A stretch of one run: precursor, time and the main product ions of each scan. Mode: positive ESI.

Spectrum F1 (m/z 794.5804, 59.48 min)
**Big peaks (20-100%)** 184.0729, 653.5465, 132.1379
**Mid-size peaks (5-20%)** 164.0078, 631.5625
**Small peaks (0-5%)** 264.2678, 751.5193, 390.3075, 120.9657, 794.5685, 265.2710

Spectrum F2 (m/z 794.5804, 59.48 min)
**Big peaks (20-100%)** 653.6072, 751.6165
**Mid-size peaks (5-20%)** 184.0346, 613.7742
**Small peaks (0-5%)** 735.6793, 405.3891, 404.3368, 750.7386, 734.7709, 609.6960, 776.7712, 631.7174, 608.7242, 639.6859, 663.5718, 264.2268

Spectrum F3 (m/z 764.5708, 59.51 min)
**Big peaks (20-100%)** 184.1084, 579.6414, 185.1417, 584.6868, 404.4169
**Mid-size peaks (5-20%)** 663.4641, 623.6710, 378.3904, 264.2660
**Small peaks (0-5%)** 361.3589, 665.6464, 721.5054, 714.7524, 746.8953, 525.5673, 586.7164, 387.4733, 376.3598, 723.5488, 447.5020, 666.5158, 630.9220, 451.3083, 716.8537, 679.6675

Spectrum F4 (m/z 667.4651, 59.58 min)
**Big peaks (20-100%)** 498.2739, 499.2768, 555.3395, 497.2717, 554.3369
**Mid-size peaks (5-20%)** 611.4025, 442.2114, 441.2079, 553.3336, 496.2693, 443.2143, 610.3984
**Small peaks (0-5%)** 440.2056, 667.4683

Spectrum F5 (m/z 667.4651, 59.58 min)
**Big peaks (20-100%)** 611.4228, 610.5102
**Mid-size peaks (5-20%)** 555.4129, 554.3367, 609.5613
**Small peaks (0-5%)** 553.3588

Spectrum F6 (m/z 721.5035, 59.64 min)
**Big peaks (20-100%)** 184.0760, 580.6531, 663.9010
**Mid-size peaks (5-20%)** 551.7686, 694.7252

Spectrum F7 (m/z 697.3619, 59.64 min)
**Big peaks (20-100%)** 323.3261, 680.2208, 339.9922
**Mid-size peaks (5-20%)** 305.3063
**Small peaks (0-5%)** 678.6761

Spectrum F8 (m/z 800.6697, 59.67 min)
**Big peaks (20-100%)** 184.0670
**Mid-size peaks (5-20%)** 782.7000, 757.5544, 185.0255
**Small peaks (0-5%)** 781.7308, 659.5554

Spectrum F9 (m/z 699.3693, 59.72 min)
**Big peaks (20-100%)** 682.2593, 323.3486, 325.3546, 324.3677
**Mid-size peaks (5-20%)** 342.0192, 340.0342, 305.3589, 680.5290, 341.0269
**Small peaks (0-5%)** 307.3768

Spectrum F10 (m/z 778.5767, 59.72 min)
**Big peaks (20-100%)** 392.3130, 387.3076
**Mid-size peaks (5-20%)** 760.6252
**Small peaks (0-5%)** 637.6187, 418.3322, 390.3314, 392.9456, 294.3514

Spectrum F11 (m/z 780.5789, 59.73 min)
**Big peaks (20-100%)** 391.3196, 639.5697, 388.2916, 389.2961
**Mid-size peaks (5-20%)** 390.2755, 387.2882, 118.1223, 363.2885, 393.2950, 417.3352, 392.2914, 184.0731
**Small peaks (0-5%)** 95.0848, 292.2999, 109.1009, 394.2976, 107.0849, 93.0692, 121.1006

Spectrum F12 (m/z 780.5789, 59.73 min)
**Big peaks (20-100%)** 639.6270, 390.3280, 393.3208, 392.2953
**Mid-size peaks (5-20%)** 391.3405, 762.6357, 394.2990, 388.3232, 389.3396, 418.3279
**Small peaks (0-5%)** 387.3617, 761.6102, 364.2783

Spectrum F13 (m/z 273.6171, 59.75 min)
**Big peaks (20-100%)** 257.1682, 217.2562
**Mid-size peaks (5-20%)** 202.8303, 137.1800, 256.2859, 247.2725, 245.1083
**Small peaks (0-5%)** 121.1352

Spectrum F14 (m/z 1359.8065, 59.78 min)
**Big peaks (20-100%)** 994.7150, 995.7151, 1157.7771, 1156.7574
**Mid-size peaks (5-20%)** 928.3332, 587.7979, 1141.1772, 497.4068, 1334.0050, 94.1312, 1034.5706, 551.3170, 639.2049, 1092.9056, 169.8414, 120.8611, 177.2138, 606.6225, 614.0305, 510.9410, 354.1642, 537.4534, 186.0422

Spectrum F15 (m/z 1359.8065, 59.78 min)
**Big peaks (20-100%)** 1157.9108, 995.8514, 994.8112, 1156.8813, 1158.9323, 996.8188
**Mid-size peaks (5-20%)** 730.3668, 1352.3081, 614.1170

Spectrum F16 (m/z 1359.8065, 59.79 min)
**Big peaks (20-100%)** 994.8837, 1156.9661, 995.9252, 1158.0656
**Mid-size peaks (5-20%)** 730.4050, 731.4825

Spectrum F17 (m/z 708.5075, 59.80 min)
**Big peaks (20-100%)** 551.3270, 495.2642, 607.3893
**Mid-size peaks (5-20%)** 663.4516, 439.2017

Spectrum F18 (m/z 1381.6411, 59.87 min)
**Big peaks (20-100%)** 814.7190, 798.7983, 1015.9456, 1177.9331, 1016.7847, 815.7518
**Mid-size peaks (5-20%)** 1014.7200, 796.7135, 1256.3900, 799.5033, 730.2909, 1332.0200, 841.7872, 1325.9027, 794.5297, 1176.8038, 1179.0358, 379.2601, 721.7682, 788.7181, 755.4725, 1051.5995, 1009.8673, 1126.2159, 813.6277, 816.6976
**Small peaks (0-5%)** 863.8917, 771.3110

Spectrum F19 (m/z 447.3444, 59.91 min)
**Big peaks (20-100%)** 289.0677, 141.1244, 307.1717
**Mid-size peaks (5-20%)** 99.0988, 149.1019
**Small peaks (0-5%)** 429.6596

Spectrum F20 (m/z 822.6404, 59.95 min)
**Big peaks (20-100%)** 681.5874, 184.0426
**Mid-size peaks (5-20%)** 763.6020, 762.6728

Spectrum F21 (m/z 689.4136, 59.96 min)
**Big peaks (20-100%)** 671.6977, 633.4554, 670.7717
**Mid-size peaks (5-20%)** 653.6696, 672.6346, 631.6794, 629.6650, 496.4304, 643.6693, 615.6683, 632.4940
**Small peaks (0-5%)** 601.6273, 557.7104, 309.3802, 653.0038, 559.4213, 545.6597, 563.5120, 657.5887, 573.6141, 415.1737, 495.5221, 577.4810, 590.5527, 558.5363, 394.4104, 366.4075, 476.3983

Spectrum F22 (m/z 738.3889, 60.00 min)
**Big peaks (20-100%)** 482.5584, 378.3841, 311.3114, 695.6748, 720.6999, 267.2955, 663.7410, 694.6832, 703.8228, 682.6625, 361.4257, 551.5818, 581.4846, 721.6426
**Mid-size peaks (5-20%)** 294.2734, 370.6585, 665.6297, 664.6198, 465.4086, 352.1970, 420.3934, 675.5494, 184.0603, 719.8306, 657.8013, 702.6108, 693.8704, 506.8411

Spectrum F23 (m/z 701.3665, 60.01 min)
**Big peaks (20-100%)** 684.1004, 325.3594, 324.3612
**Mid-size peaks (5-20%)** 682.6600, 641.8173, 342.1075, 307.3796, 343.1230, 344.0925, 643.7477
**Small peaks (0-5%)** 645.6267, 584.8144, 339.9908, 627.8356, 327.3783, 367.6901, 526.5412, 326.3318, 655.7194, 624.6689, 291.2871, 442.3165

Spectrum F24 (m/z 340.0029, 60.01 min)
**Big peaks (20-100%)** 340.0041, 276.0422
**Mid-size peaks (5-20%)** 130.9911, 196.9828
**Small peaks (0-5%)** 218.9848, 104.0160, 216.9895, 124.0220, 121.0188, 263.0107, 91.0081, 230.0203, 105.0238, 168.9880, 309.9934, 118.9906

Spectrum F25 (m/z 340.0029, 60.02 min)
**Big peaks (20-100%)** 276.0393
**Mid-size peaks (5-20%)** 219.0760, 265.3204, 263.0638, 104.0898, 247.2811, 150.0936, 197.0737, 131.1479, 216.2254, 280.3177, 147.0793, 248.2225
**Small peaks (0-5%)** 304.3807, 121.1648, 241.2253, 321.3263, 282.3190, 81.0526, 169.0467, 269.2177

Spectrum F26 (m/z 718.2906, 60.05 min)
**Big peaks (20-100%)** 577.5646, 184.0399
**Mid-size peaks (5-20%)** 699.7947, 700.7690, 379.2971, 378.2812
**Small peaks (0-5%)** 380.2556, 393.3427, 365.4307, 340.3526, 405.3593, 701.6364, 662.5398, 392.2020, 354.3759, 283.3144

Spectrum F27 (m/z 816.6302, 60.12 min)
**Big peaks (20-100%)** 631.6005, 184.0600
**Mid-size peaks (5-20%)** 185.0407
**Small peaks (0-5%)** 186.1534, 630.9693, 773.5631, 798.8904, 432.3861, 757.2731

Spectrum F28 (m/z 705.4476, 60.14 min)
**Big peaks (20-100%)** 184.0728
**Mid-size peaks (5-20%)** 185.0754, 593.3867, 330.0188, 308.9279, 376.3291, 380.9704, 119.8492, 240.9243, 674.6146, 231.8273, 579.2866, 440.5207, 309.6880, 102.9589, 361.0938

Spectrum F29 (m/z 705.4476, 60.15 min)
**Big peaks (20-100%)** 687.7178, 184.0622, 686.7631, 564.5628, 393.2938, 392.3387
**Mid-size peaks (5-20%)** 647.6993, 645.7647, 688.7285, 314.2340, 669.7655, 185.0919, 617.9232, 649.5950, 631.7491, 648.7716
**Small peaks (0-5%)** 617.1564, 646.8494, 520.5682, 573.6986, 563.6214, 670.6008, 675.5549, 575.7059, 659.7260, 449.4873, 365.3714, 517.6021

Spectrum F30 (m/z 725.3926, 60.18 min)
**Big peaks (20-100%)** 364.2641, 708.6315, 707.6743, 669.4217, 670.5398, 363.3042
**Mid-size peaks (5-20%)** 627.5933, 628.5874, 365.2381, 312.3711, 585.6207, 709.6442, 666.6874, 311.3171, 667.7002, 366.2572, 683.5518, 665.2322
**Small peaks (0-5%)** 356.3384, 361.3107, 439.3817, 602.6751, 691.6339, 717.3534, 690.7182, 651.7531, 641.6966, 682.6792

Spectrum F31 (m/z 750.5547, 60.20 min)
**Big peaks (20-100%)** 184.0728
**Mid-size peaks (5-20%)** 185.0759, 387.2890, 551.3251, 670.3780, 306.7996, 251.0521, 669.8917, 203.1319, 391.4788, 629.6711, 241.7378, 98.9174, 387.2285, 159.0789, 143.0693, 97.0133, 343.0374
**Small peaks (0-5%)** 156.8501

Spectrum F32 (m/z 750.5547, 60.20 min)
**Big peaks (20-100%)** 663.4645, 390.2344, 184.0502, 364.3598, 732.6622, 387.4046
**Mid-size peaks (5-20%)** 340.0381, 361.2816, 664.5088, 607.7407, 609.5433, 715.8311, 593.6925, 707.6253, 565.6239, 383.4620, 186.1410, 185.2053, 690.7073, 553.5975, 519.4464, 394.3450, 648.5952, 661.9844
**Small peaks (0-5%)** 355.3410, 515.6106, 705.6801, 365.3014

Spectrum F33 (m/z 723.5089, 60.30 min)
**Big peaks (20-100%)** 667.5576, 664.5463, 706.5382, 184.0662, 373.1328, 705.6624, 371.0230
**Mid-size peaks (5-20%)** 663.4996, 372.0554, 704.7073, 185.0997, 599.6470, 608.5300, 186.1447, 678.7227, 611.6460
**Small peaks (0-5%)** 424.4608, 666.6396, 340.3155, 649.8190, 665.6441, 576.6803, 452.2380, 625.7172, 365.2725, 607.8006, 688.5663, 660.6979

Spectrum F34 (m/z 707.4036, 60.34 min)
**Big peaks (20-100%)** 321.9953, 351.3053, 690.3912, 689.7614, 184.0326, 333.3187
**Mid-size peaks (5-20%)** 688.7760, 651.4405
**Small peaks (0-5%)** 649.4498, 185.0374, 421.4069

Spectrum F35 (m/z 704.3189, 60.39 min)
**Big peaks (20-100%)** 184.0728, 313.2710
**Mid-size peaks (5-20%)** 185.0768
**Small peaks (0-5%)** 214.9563, 393.1300, 321.6700, 551.5350, 134.8235, 151.0108, 370.1606, 273.8232, 115.0131

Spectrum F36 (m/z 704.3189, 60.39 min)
**Big peaks (20-100%)** 392.3082, 686.6196
**Mid-size peaks (5-20%)** 184.0448, 313.2861, 563.6058, 685.6848, 364.3108
**Small peaks (0-5%)** 393.4477, 185.1362

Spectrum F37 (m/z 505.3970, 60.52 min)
**Big peaks (20-100%)** 487.5581
**Mid-size peaks (5-20%)** 469.5642, 193.2278, 109.0542, 486.5025, 123.0818, 488.4123, 235.2757, 351.4352, 447.4535, 125.1244, 323.2780, 179.2175
**Small peaks (0-5%)** 267.2978, 137.1569, 281.1964, 407.4225, 165.1476, 295.3581, 309.3452, 333.3545, 253.2320, 153.1664, 417.5114, 375.3981, 459.4430, 111.1510, 163.1958

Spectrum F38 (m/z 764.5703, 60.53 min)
**Big peaks (20-100%)** 184.0728, 102.1272, 185.0764
**Mid-size peaks (5-20%)** 186.0773, 295.3179, 294.3149
**Small peaks (0-5%)** 292.2980, 124.9992, 579.5305, 293.3027

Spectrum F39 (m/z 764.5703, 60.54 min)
**Big peaks (20-100%)** 579.5929, 184.0359
**Mid-size peaks (5-20%)** 185.0859, 623.5363, 294.3423, 746.7884, 721.6959, 186.0779
**Small peaks (0-5%)** 747.8135, 663.7537, 745.9380, 378.2562, 292.2863, 293.2665, 639.7963, 720.6614, 621.8408, 706.7673

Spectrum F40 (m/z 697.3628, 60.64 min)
**Big peaks (20-100%)** 323.3111, 680.2866, 340.0148
**Mid-size peaks (5-20%)** 305.2975
**Small peaks (0-5%)** 678.8138

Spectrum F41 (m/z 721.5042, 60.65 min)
**Big peaks (20-100%)** 371.0538, 184.0861
**Mid-size peaks (5-20%)** 703.6982, 704.6014, 580.6685
**Small peaks (0-5%)** 606.8384, 185.0740, 691.5944

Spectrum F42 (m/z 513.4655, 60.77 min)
**Big peaks (20-100%)** 201.1472, 173.0862
**Mid-size peaks (5-20%)** 243.1912, 495.5684, 496.5180, 219.2314, 202.1683
**Small peaks (0-5%)** 457.3798, 145.1566, 187.1212, 159.1259, 478.5789, 494.8623, 470.4385, 217.1157, 203.1979

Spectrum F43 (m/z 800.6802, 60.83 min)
**Big peaks (20-100%)** 184.0716, 659.6840
**Mid-size peaks (5-20%)** 185.0595, 782.7816, 658.7026
**Small peaks (0-5%)** 800.6843, 781.8585, 657.7076, 186.0352, 757.7180

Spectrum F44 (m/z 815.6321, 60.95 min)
**Big peaks (20-100%)** 184.0052, 630.5980, 185.0280
**Mid-size peaks (5-20%)** 797.7668, 186.0280

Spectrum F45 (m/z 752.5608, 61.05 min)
**Big peaks (20-100%)** 709.5783, 392.2875
**Mid-size peaks (5-20%)** 734.6106, 364.2444, 361.2617, 184.0373, 611.5698, 185.1233, 389.3199, 186.0700
**Small peaks (0-5%)** 629.6855, 386.2678, 390.3076, 414.3237, 628.7041, 589.6270, 164.0659, 572.6512, 696.6129

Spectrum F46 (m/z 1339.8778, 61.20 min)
**Big peaks (20-100%)** 774.7480, 1321.9109, 956.9294, 1118.7864, 632.6193, 1178.0475
**Mid-size peaks (5-20%)** 650.6840, 954.4385, 607.4257, 635.5900, 1136.9514, 752.5985, 971.6323, 854.5230, 853.8488, 991.9348, 773.5663, 1135.9761, 956.0065, 746.6289, 974.9287, 835.6824, 1141.8589, 718.5002, 1159.8888, 1246.8552, 1083.9935, 796.8502

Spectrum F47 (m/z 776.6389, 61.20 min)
**Big peaks (20-100%)** 184.0731, 185.0765
**Mid-size peaks (5-20%)** 652.5995, 186.0773
**Small peaks (0-5%)** 124.9996, 146.9816

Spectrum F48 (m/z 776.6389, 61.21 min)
**Big peaks (20-100%)** 652.6408, 184.0298
**Mid-size peaks (5-20%)** 185.0402
**Small peaks (0-5%)** 186.0540, 733.5193

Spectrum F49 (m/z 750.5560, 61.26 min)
**Big peaks (20-100%)** 184.0729, 185.0764
**Mid-size peaks (5-20%)** 186.0772
**Small peaks (0-5%)** 626.5837, 124.9992

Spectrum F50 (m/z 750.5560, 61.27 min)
**Big peaks (20-100%)** 184.0504, 626.6422
**Mid-size peaks (5-20%)** 185.0582, 186.0280
**Small peaks (0-5%)** 390.3103, 364.4135, 732.7323

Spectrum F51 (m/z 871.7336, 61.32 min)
**Big peaks (20-100%)** 813.7086, 686.6835, 812.7123, 688.6348, 853.9144
**Mid-size peaks (5-20%)** 685.8382, 811.8370, 633.5406, 730.7732
**Small peaks (0-5%)** 773.5677, 854.7762, 689.6080, 184.1430, 786.7238, 835.9735, 774.7157, 862.6623, 836.8452, 829.6251, 770.1487, 815.7596, 797.5805, 641.7065, 825.8964, 783.8617

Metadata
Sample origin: Homo sapiens
Acquired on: LTQ Orbitrap Velos
Method: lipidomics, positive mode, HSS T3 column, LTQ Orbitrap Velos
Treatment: mock infection
Extract: MPLEx chloroform phase (lipids)
Material: primary human microvascular endothelial cells
Time: 12 h
Title: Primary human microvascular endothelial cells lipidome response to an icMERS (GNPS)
